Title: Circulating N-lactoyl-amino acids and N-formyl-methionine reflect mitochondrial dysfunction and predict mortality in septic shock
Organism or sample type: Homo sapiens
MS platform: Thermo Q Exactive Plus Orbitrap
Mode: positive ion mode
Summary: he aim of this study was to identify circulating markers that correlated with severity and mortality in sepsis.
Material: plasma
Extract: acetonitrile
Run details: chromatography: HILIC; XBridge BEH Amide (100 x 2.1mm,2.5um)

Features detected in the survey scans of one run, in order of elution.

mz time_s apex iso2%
74.096 222 7.1e5 -
266.116 222 6.6e5 -
304.129 222 4.2e5 -
180.066 222 1.7e5 -
447.051 222 1.4e5 -
230.046 222 1.4e5 -
105.034 222 1.4e5 -
271.205 222 1.2e5 -
100.039 222 9.6e4 -
234.040 222 8.9e4 -
167.107 222 7.8e4 -
271.227 222 6.8e4 -
183.035 222 6.5e4 -
392.050 222 6.2e4 -
119.126 222 5.3e4 -
173.092 222 4.9e4 -
500.053 222 4.8e4 -
553.558 222 4.6e4 -
346.038 222 4.1e4 -
269.211 222 3.9e4 -
123.080 222 3.8e4 -
127.050 223 4.6e5 -
208.043 223 3.4e5 -
271.075 223 2.9e5 -
302.123 223 2.4e5 -
159.076 223 1.8e5 -
128.046 223 1.8e5 -
140.016 223 1.8e5 -
141.066 223 1.7e5 -
311.070 223 1.3e5 -
166.086 223 1.2e5 -
166.032 223 1.2e5 -
126.022 223 1.2e5 -
98.060 223 1.2e5 -
224.092 223 1.1e5 -
90.055 223 1.1e5 -
456.332 223 1.0e5 -
131.082 223 7.9e4 -
113.035 223 7.5e4 -
140.046 223 7.1e4 -
370.064 223 6.7e4 -
145.061 223 6.7e4 -
118.050 223 6.6e4 -
185.117 223 4.7e4 -
299.258 223 4.4e4 -
240.102 225 9.0e5 -
239.091 225 8.9e5 -
144.066 225 6.9e5 -
209.081 225 6.3e5 -
167.070 225 5.5e5 -
188.128 225 5.5e5 -
182.048 225 4.2e5 -
500.285 225 4.2e5 -
206.085 225 3.3e5 -
114.055 225 3.2e5 -
204.087 225 2.9e5 -
76.039 225 2.8e5 -
170.970 225 2.5e5 -
157.061 225 2.5e5 -
142.123 225 2.3e5 -
259.050 225 2.1e5 -
186.076 225 2.1e5 -
183.065 225 2.0e5 -
190.107 225 2.0e5 -
236.095 225 1.9e5 -
160.097 225 1.9e5 -
188.074 225 1.8e5 -
204.123 225 1.8e5 -
155.056 225 1.7e5 -
172.097 225 1.4e5 -
257.102 225 1.4e5 -
138.055 225 1.4e5 -
146.081 225 1.3e5 -
182.081 225 1.2e5 -
137.071 225 1.2e5 -
226.072 225 1.2e5 -
238.107 225 1.1e5 -
153.091 225 1.1e5 -
198.062 225 1.1e5 -
111.044 225 1.1e5 -
153.041 225 1.1e5 -
158.081 225 1.1e5 -
108.081 225 1.1e5 -
416.112 225 1.0e5 -
107.086 225 9.1e4 -
222.097 225 8.7e4 -
217.107 225 7.9e4 -
155.070 225 7.6e4 -
194.081 225 7.4e4 -
154.050 225 7.4e4 -
127.075 225 7.2e4 -
95.086 225 6.7e4 -
184.097 225 5.6e4 -
137.060 225 5.4e4 -
93.065 225 5.4e4 -
156.102 225 5.1e4 -
113.071 225 5.1e4 -
171.102 225 5.1e4 -
145.050 225 4.8e4 -
205.064 225 4.8e4 -
